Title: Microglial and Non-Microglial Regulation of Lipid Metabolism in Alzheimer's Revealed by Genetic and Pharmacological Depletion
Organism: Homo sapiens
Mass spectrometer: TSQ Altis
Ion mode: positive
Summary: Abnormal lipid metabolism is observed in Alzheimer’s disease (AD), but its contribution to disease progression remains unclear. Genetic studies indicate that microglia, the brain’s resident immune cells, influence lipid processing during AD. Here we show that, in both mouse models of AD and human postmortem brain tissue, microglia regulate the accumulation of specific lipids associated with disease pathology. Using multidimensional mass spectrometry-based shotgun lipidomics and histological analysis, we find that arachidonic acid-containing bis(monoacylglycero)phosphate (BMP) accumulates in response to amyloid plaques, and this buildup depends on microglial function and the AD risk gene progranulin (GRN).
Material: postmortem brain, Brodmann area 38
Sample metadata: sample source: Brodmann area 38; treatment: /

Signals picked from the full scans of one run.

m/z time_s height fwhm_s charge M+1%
425.2 34 2.0e6 3 1 24
311.1 34 1.7e6 3 1 20
379.3 34 1.6e6 5 1 30
309.1 34 1.3e6 3 - -
348.1 34 1.2e6 3 - -
347.2 34 8.8e5 3 - -
521.2 34 8.4e5 3 - -
310.2 34 7.0e5 3 - -
232.1 34 6.4e5 3 - -
291.2 34 5.3e5 3 - -
453.3 34 5.1e5 3 - -
515.2 34 4.2e5 5 - -
572.2 34 4.1e5 8 - -
403.3 34 3.4e5 3 - -
250.1 34 3.3e5 3 - -
514.5 34 3.0e5 4 - -
580.0 34 2.3e5 10 - -
457.2 35 1.6e6 3 1 19
313.1 35 1.5e6 3 1 18
237.0 35 1.4e6 3 - -
385.2 35 1.3e6 3 1 33
456.3 35 9.5e5 3 - -
595.3 35 9.0e5 5 - -
554.4 35 7.4e5 3 - -
356.2 35 7.0e5 6 - -
419.2 35 6.7e5 3 1 18
390.3 35 5.4e5 3 - -
272.1 35 5.2e5 3 - -
391.2 35 4.7e5 4 1 31
292.1 35 4.3e5 3 - -
317.1 35 3.5e5 3 - -
501.6 35 3.3e5 6 - -
240.1 35 2.0e5 4 - -
209.1 36 1.7e6 3 - -
333.1 36 1.5e6 3 1 28
256.1 36 1.3e6 3 - -
335.1 36 1.1e6 3 1 11
257.1 36 9.5e5 5 - -
422.1 36 7.6e5 3 1 38
421.3 36 7.4e5 3 - -
332.3 36 7.2e5 5 - -
472.2 36 6.3e5 3 1 28
212.0 36 4.9e5 3 - -
357.1 36 3.7e5 6 - -
535.6 36 3.6e5 4 - -
536.4 36 3.6e5 3 - -
455.1 36 3.2e5 5 - -
428.2 36 2.7e5 5 - -
559.6 36 2.1e5 15 - -
532.6 36 1.2e5 6 - -
301.1 37 1.8e6 4 1 20
407.2 37 1.3e6 3 - -
299.2 37 1.2e6 3 - -
574.3 37 1.2e6 3 1 52
497.3 37 9.8e5 3 - -
216.0 37 9.2e5 3 - -
300.1 37 8.7e5 2 - -
344.2 37 8.0e5 4 - -
287.1 37 6.3e5 3 - -
382.2 37 4.7e5 3 - -
434.2 37 4.5e5 3 - -
345.1 37 3.6e5 4 - -
475.3 37 3.6e5 4 1 37
519.3 37 3.0e5 10 - -
252.2 37 2.6e5 3 - -
374.1 37 2.5e5 3 - -
358.1 37 2.3e5 3 - -
225.0 38 2.8e6 3 - -
353.1 38 2.5e6 3 1 13
538.3 38 1.6e6 6 - -
269.1 38 1.5e6 5 1 28
587.4 38 1.2e6 8 - -
537.3 38 1.1e6 3 - -
226.1 38 1.1e6 3 - -
249.1 38 9.7e5 4 - -
303.1 38 7.7e5 3 - -
586.3 38 7.2e5 3 - -
266.1 38 6.6e5 3 - -
459.2 38 5.6e5 3 - -
381.1 38 5.5e5 4 - -
383.2 38 5.3e5 4 - -
224.1 38 4.4e5 3 - -
485.2 38 4.2e5 3 - -
384.2 38 4.0e5 3 - -
413.2 38 3.2e5 6 - -
590.7 38 3.1e5 8 - -
518.2 38 3.1e5 6 - -
568.7 38 2.5e5 8 - -
412.4 38 2.0e5 4 - -
461.7 38 9.5e4 5 - -
293.2 38 3.7e6 3 1 15
351.2 38 1.3e6 3 1 18
430.3 38 1.2e6 3 1 22
540.3 38 9.2e5 5 1 45
581.3 38 8.9e5 3 - -
487.2 38 8.5e5 3 1 47
505.3 38 6.3e5 5 - -
214.1 38 6.2e5 3 - -
372.2 38 5.2e5 3 - -
320.1 38 3.3e5 3 - -
